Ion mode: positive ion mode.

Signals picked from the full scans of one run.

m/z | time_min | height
163.106 | 10.54 | 6.1e0
137.974 | 10.54 | 7.9e0
540.303 | 10.55 | 3.0e1
140.998 | 10.56 | 2.2e1
101.013 | 10.57 | 7.1e0
700.363 | 10.58 | 3.4e1
446.261 | 10.58 | 8.1e0
114.973 | 10.59 | 9.6e0
139.991 | 10.60 | 5.0e1
100.957 | 10.60 | 4.1e0
159.974 | 10.61 | 1.7e1
114.073 | 10.61 | 1.2e1
101.063 | 10.61 | 1.1e1
313.902 | 10.61 | 5.1e0
141.966 | 10.62 | 7.9e1
111.979 | 10.62 | 2.2e1
101.963 | 10.62 | 5.1e0
128.955 | 10.63 | 4.9e1
158.970 | 10.64 | 9.8e1
112.019 | 10.64 | 8.9e1
261.232 | 10.65 | 3.0e1
114.018 | 10.65 | 8.1e0
354.277 | 10.65 | 4.6e1
167.983 | 10.65 | 3.2e0
700.363 | 10.66 | 7.0e1
184.992 | 10.66 | 3.2e1
117.972 | 10.67 | 1.1e1
492.269 | 10.67 | 1.1e1
147.952 | 10.67 | 7.1e0
394.091 | 10.67 | 4.1e0
100.507 | 10.71 | 3.4e1
110.516 | 10.71 | 7.7e0
102.024 | 10.71 | 5.1e0
595.300 | 10.71 | 1.5e1
241.891 | 10.72 | 2.2e1
186.969 | 10.73 | 5.2e1
113.967 | 10.74 | 6.1e1
159.973 | 10.75 | 1.6e1
166.012 | 10.76 | 9.1e0
101.503 | 10.76 | 6.1e0
100.002 | 10.77 | 6.2e0
104.108 | 10.77 | 3.0e0
111.520 | 10.78 | 2.6e1
141.966 | 10.79 | 6.8e1
217.888 | 10.79 | 3.3e0
540.313 | 10.80 | 2.1e1
101.005 | 10.80 | 6.8e0
113.968 | 10.81 | 7.2e1
492.295 | 10.81 | 2.6e1
111.981 | 10.81 | 1.5e1
618.269 | 10.82 | 1.4e1
100.507 | 10.82 | 3.8e1
144.985 | 10.82 | 1.0e1
101.068 | 10.84 | 1.2e1
154.992 | 10.86 | 2.5e1
138.968 | 10.86 | 7.5e0
128.954 | 10.87 | 5.3e1
130.975 | 10.87 | 5.3e1
169.983 | 10.87 | 2.3e1
101.511 | 10.87 | 6.1e0
139.992 | 10.87 | 5.2e1
102.032 | 10.87 | 9.5e0
213.884 | 10.88 | 3.0e0
143.964 | 10.90 | 3.1e1
115.962 | 10.90 | 2.6e1
184.991 | 10.92 | 3.7e1
111.982 | 10.92 | 3.0e1
113.016 | 10.92 | 1.7e1
165.057 | 10.92 | 4.1e0
141.965 | 10.93 | 7.8e1
186.150 | 10.93 | 6.3e0
126.974 | 10.93 | 8.7e0
156.978 | 10.96 | 1.7e1
1016.496 | 10.96 | 7.1e0
102.133 | 10.96 | 3.0e0
113.967 | 10.97 | 6.6e1
110.020 | 10.99 | 4.6e1
100.010 | 11.01 | 1.5e1
111.521 | 11.02 | 3.1e1
183.003 | 11.02 | 1.2e1
172.022 | 11.02 | 4.6e0
143.961 | 11.03 | 2.8e1
171.989 | 11.03 | 1.1e1
243.884 | 11.03 | 9.1e0
140.997 | 11.05 | 2.1e1
100.508 | 11.06 | 3.5e1
100.016 | 11.06 | 1.2e1
139.993 | 11.07 | 4.7e1
115.971 | 11.07 | 3.3e1
186.966 | 11.08 | 4.7e1
111.984 | 11.08 | 1.6e1
167.996 | 11.08 | 5.1e0
174.980 | 11.08 | 4.1e0
182.985 | 11.11 | 2.8e1
127.970 | 11.11 | 6.1e0
139.989 | 11.13 | 4.6e1
101.068 | 11.13 | 1.1e1
291.192 | 11.13 | 8.1e0
258.893 | 11.15 | 1.3e1
138.971 | 11.15 | 7.1e0
183.964 | 11.16 | 4.1e0
505.247 | 11.17 | 2.1e1
158.002 | 11.17 | 8.5e0
142.991 | 11.19 | 2.2e1
171.996 | 11.19 | 9.1e0
130.970 | 11.20 | 3.6e1
125.978 | 11.20 | 1.0e1
172.986 | 11.20 | 8.1e0
158.968 | 11.21 | 9.7e1
505.261 | 11.21 | 5.1e1
100.011 | 11.21 | 1.4e1
115.966 | 11.22 | 2.7e1
128.959 | 11.23 | 4.1e1
278.611 | 11.23 | 3.0e0
113.967 | 11.24 | 6.7e1
353.276 | 11.24 | 5.6e1
619.248 | 11.25 | 1.5e1
334.254 | 11.26 | 5.2e1
112.519 | 11.26 | 1.9e1
494.374 | 11.26 | 5.1e0
114.078 | 11.27 | 1.2e1
507.250 | 11.27 | 6.1e0
558.177 | 11.29 | 2.2e1
169.976 | 11.29 | 1.3e1
117.950 | 11.29 | 1.0e1
114.976 | 11.29 | 7.1e0
527.243 | 11.30 | 7.8e1
109.098 | 11.30 | 3.0e0
139.030 | 11.31 | 7.4e0
117.969 | 11.31 | 1.1e1
100.509 | 11.32 | 4.1e1
112.516 | 11.32 | 2.2e1
543.333 | 11.33 | 3.1e1
620.279 | 11.33 | 1.8e1
542.317 | 11.34 | 6.1e1
452.245 | 11.34 | 4.3e1
240.108 | 11.34 | 2.2e1
559.182 | 11.35 | 3.2e1
111.518 | 11.35 | 3.0e1
561.158 | 11.35 | 2.8e1
115.964 | 11.35 | 2.4e1
113.016 | 11.35 | 2.3e1
140.995 | 11.35 | 2.2e1
574.252 | 11.35 | 8.0e0
171.142 | 11.35 | 5.1e0
111.525 | 11.36 | 2.9e1
153.979 | 11.36 | 9.7e0
110.019 | 11.37 | 4.6e1
487.249 | 11.38 | 8.8e1
128.953 | 11.38 | 3.9e1
139.997 | 11.38 | 3.6e1
528.243 | 11.38 | 3.4e1
102.032 | 11.38 | 9.1e0
245.881 | 11.39 | 7.7e0
184.991 | 11.40 | 3.8e1
267.186 | 11.40 | 7.1e0
111.521 | 11.42 | 3.2e1
130.968 | 11.42 | 3.1e1
500.291 | 11.42 | 9.1e0
354.272 | 11.43 | 3.8e1
140.960 | 11.43 | 1.4e1
101.508 | 11.43 | 8.1e0
101.005 | 11.43 | 6.1e0
102.023 | 11.45 | 6.9e0
114.086 | 11.45 | 6.3e0
186.969 | 11.47 | 5.3e1
601.258 | 11.47 | 3.2e1
130.970 | 11.47 | 3.2e1
115.968 | 11.49 | 3.0e1
141.965 | 11.50 | 7.3e1
128.956 | 11.50 | 3.8e1
142.999 | 11.50 | 9.3e0
100.508 | 11.52 | 4.7e1
158.972 | 11.53 | 6.9e1
115.964 | 11.53 | 2.9e1
580.296 | 11.53 | 4.7e1
542.332 | 11.53 | 2.9e1
354.262 | 11.53 | 2.1e1
112.521 | 11.54 | 1.9e1
581.254 | 11.54 | 1.2e1
113.968 | 11.55 | 6.0e1
544.312 | 11.55 | 1.7e1
167.993 | 11.55 | 5.1e0
158.967 | 11.56 | 8.4e1
139.992 | 11.56 | 5.7e1
561.266 | 11.56 | 3.9e1
241.893 | 11.56 | 2.5e1
261.225 | 11.58 | 2.3e1
126.971 | 11.58 | 9.7e0
487.241 | 11.58 | 7.1e1
143.961 | 11.58 | 3.1e1
111.519 | 11.58 | 2.7e1
508.332 | 11.58 | 5.1e0
141.970 | 11.60 | 7.8e1
537.312 | 11.60 | 7.6e1
527.252 | 11.62 | 3.5e1
113.015 | 11.63 | 2.0e1
113.963 | 11.64 | 4.9e1
144.979 | 11.64 | 8.1e0
366.390 | 11.64 | 7.1e0
125.974 | 11.64 | 1.2e1
127.969 | 11.65 | 5.1e0
311.046 | 11.66 | 9.3e0
102.033 | 11.66 | 5.1e0
137.970 | 11.67 | 1.2e1
515.325 | 11.67 | 1.1e1
113.967 | 11.68 | 5.8e1
261.228 | 11.68 | 4.5e1
101.503 | 11.68 | 5.2e0
143.963 | 11.69 | 4.1e1
289.902 | 11.69 | 5.1e0
102.500 | 11.69 | 4.1e0
140.990 | 11.70 | 2.5e1
258.891 | 11.71 | 1.7e1
558.175 | 11.72 | 3.0e1
470.222 | 11.72 | 2.1e1
171.156 | 11.72 | 7.1e0
130.967 | 11.73 | 2.7e1
471.254 | 11.73 | 1.5e1
229.049 | 11.73 | 1.4e1
153.995 | 11.73 | 5.1e0
527.245 | 11.74 | 6.9e1
561.174 | 11.74 | 3.1e1
413.192 | 11.74 | 5.1e0
333.250 | 11.75 | 1.0e2
507.272 | 11.75 | 3.6e1
114.069 | 11.75 | 7.7e0
110.019 | 11.76 | 4.9e1
489.250 | 11.77 | 2.1e1
186.968 | 11.78 | 4.5e1
182.982 | 11.78 | 4.4e1
113.016 | 11.78 | 2.4e1
241.892 | 11.78 | 2.1e1
158.966 | 11.79 | 7.4e1
279.237 | 11.79 | 4.9e1
101.511 | 11.79 | 9.0e0
167.993 | 11.79 | 7.1e0
522.293 | 11.80 | 3.2e1
101.069 | 11.80 | 1.4e1
168.011 | 11.80 | 8.1e0
130.975 | 11.80 | 2.3e1
110.523 | 11.80 | 1.1e1
108.968 | 11.80 | 4.1e0
141.967 | 11.82 | 7.2e1
111.521 | 11.83 | 4.3e1
158.969 | 11.84 | 7.4e1
154.988 | 11.84 | 3.0e1
112.966 | 11.84 | 1.9e1
128.951 | 11.86 | 3.2e1
142.985 | 11.86 | 1.6e1
260.894 | 11.87 | 8.0e0
579.287 | 11.88 | 5.4e1
111.979 | 11.88 | 1.6e1
101.010 | 11.88 | 8.1e0
114.960 | 11.88 | 8.0e0
115.962 | 11.89 | 2.9e1
580.298 | 11.89 | 2.2e1
243.894 | 11.89 | 1.8e1
101.506 | 11.89 | 1.0e1
102.027 | 11.89 | 7.1e0
127.964 | 11.89 | 4.1e0
143.965 | 11.91 | 3.9e1
650.212 | 11.91 | 7.1e0
112.523 | 11.91 | 2.1e1
533.378 | 11.91 | 1.7e1
153.956 | 11.92 | 1.1e1
484.377 | 11.93 | 4.4e1
142.990 | 11.93 | 1.4e1
114.970 | 11.93 | 8.1e0
180.974 | 11.94 | 5.1e0
161.970 | 11.94 | 3.0e0
165.993 | 11.95 | 2.4e1
115.968 | 11.97 | 3.5e1
337.277 | 11.97 | 8.9e1
223.994 | 11.97 | 2.2e1
158.967 | 11.98 | 7.1e1
100.511 | 11.98 | 4.6e1
186.966 | 11.98 | 4.4e1
260.886 | 11.98 | 9.6e0
138.985 | 11.99 | 1.2e1
547.362 | 11.99 | 7.1e0
139.991 | 12.00 | 6.8e1
141.964 | 12.00 | 6.7e1
145.946 | 12.00 | 1.4e1
155.982 | 12.00 | 1.0e1
140.956 | 12.01 | 1.8e1
100.007 | 12.01 | 1.2e1
101.004 | 12.02 | 1.1e1
200.996 | 12.02 | 5.1e0
577.387 | 12.04 | 2.3e1
503.342 | 12.04 | 1.3e1
522.281 | 12.05 | 1.2e1
107.062 | 12.05 | 4.1e0
159.966 | 12.06 | 1.0e1
102.506 | 12.06 | 4.7e0
113.967 | 12.07 | 5.4e1
128.954 | 12.07 | 3.1e1
110.530 | 12.07 | 5.1e0
110.020 | 12.08 | 4.4e1
291.256 | 12.08 | 5.0e1
184.995 | 12.08 | 4.4e1
498.403 | 12.08 | 3.7e1
165.991 | 12.08 | 2.7e1
247.220 | 12.08 | 8.1e0
270.207 | 12.08 | 5.1e0
352.324 | 12.09 | 2.3e1
138.984 | 12.09 | 1.9e1
140.953 | 12.09 | 1.7e1
507.288 | 12.09 | 9.1e0
423.339 | 12.10 | 5.7e1
366.315 | 12.10 | 4.7e1
100.013 | 12.10 | 2.2e1
110.520 | 12.10 | 7.1e0
379.305 | 12.11 | 9.8e1
113.018 | 12.11 | 2.7e1
397.329 | 12.11 | 2.2e1
441.364 | 12.12 | 3.3e1
166.996 | 12.12 | 6.2e0
102.102 | 12.12 | 3.5e0
358.266 | 12.13 | 5.6e1
416.312 | 12.13 | 1.4e1
144.980 | 12.13 | 1.0e1
532.387 | 12.13 | 9.1e0
100.965 | 12.13 | 6.9e0
349.300 | 12.13 | 3.0e1
415.299 | 12.14 | 5.7e1
284.917 | 12.14 | 1.7e1
100.510 | 12.15 | 5.1e1
207.040 | 12.15 | 4.1e0
130.975 | 12.16 | 1.6e1
529.258 | 12.16 | 1.5e1
327.261 | 12.17 | 3.6e1
241.885 | 12.18 | 2.1e1
110.016 | 12.19 | 3.3e1
102.089 | 12.19 | 8.8e0
108.024 | 12.19 | 5.1e0
146.988 | 12.19 | 5.1e0
184.990 | 12.20 | 4.7e1
101.502 | 12.20 | 7.1e0
111.665 | 12.20 | 3.1e0
518.309 | 12.21 | 1.4e1
111.979 | 12.22 | 1.6e1
108.965 | 12.22 | 1.0e1
102.030 | 12.22 | 6.1e0
498.334 | 12.23 | 2.5e1
149.986 | 12.23 | 1.1e1
471.263 | 12.24 | 1.2e1
465.246 | 12.24 | 6.1e0
113.966 | 12.24 | 5.6e1
140.999 | 12.24 | 3.3e1
223.990 | 12.26 | 2.7e1
112.959 | 12.27 | 1.4e1
291.887 | 12.27 | 7.1e0
101.507 | 12.28 | 1.3e1
178.995 | 12.28 | 1.0e1
113.013 | 12.30 | 2.4e1
100.015 | 12.30 | 1.7e1
140.953 | 12.33 | 1.3e1
143.962 | 12.34 | 4.6e1
137.965 | 12.35 | 2.2e1
101.963 | 12.35 | 6.1e0
101.069 | 12.36 | 1.5e1
158.969 | 12.37 | 6.6e1
113.964 | 12.38 | 4.7e1
112.516 | 12.38 | 2.8e1
102.506 | 12.38 | 8.1e0
245.875 | 12.38 | 8.0e0
242.881 | 12.38 | 6.7e0
137.973 | 12.39 | 1.7e1
144.984 | 12.39 | 1.0e1
142.992 | 12.40 | 1.5e1
110.964 | 12.40 | 6.4e0
113.968 | 12.41 | 5.3e1
141.001 | 12.41 | 3.6e1
151.970 | 12.41 | 1.0e1
187.975 | 12.41 | 4.1e0
115.964 | 12.42 | 2.9e1
113.015 | 12.44 | 3.2e1
186.012 | 12.44 | 7.1e0
221.050 | 12.44 | 3.0e0
196.002 | 12.45 | 1.3e1
184.991 | 12.46 | 6.9e1
178.989 | 12.46 | 1.2e1
109.526 | 12.46 | 4.1e0
142.966 | 12.46 | 7.9e0
241.891 | 12.47 | 2.8e1
101.068 | 12.47 | 1.3e1
131.934 | 12.47 | 3.9e0
149.027 | 12.48 | 1.1e1
110.520 | 12.48 | 8.1e0
101.011 | 12.49 | 1.2e1
143.964 | 12.51 | 5.3e1
110.019 | 12.51 | 4.2e1
522.356 | 12.51 | 6.6e1
111.522 | 12.52 | 4.8e1
579.297 | 12.52 | 3.2e1
139.992 | 12.53 | 7.8e1
158.969 | 12.53 | 6.6e1
101.962 | 12.53 | 7.1e0
145.963 | 12.54 | 2.4e1
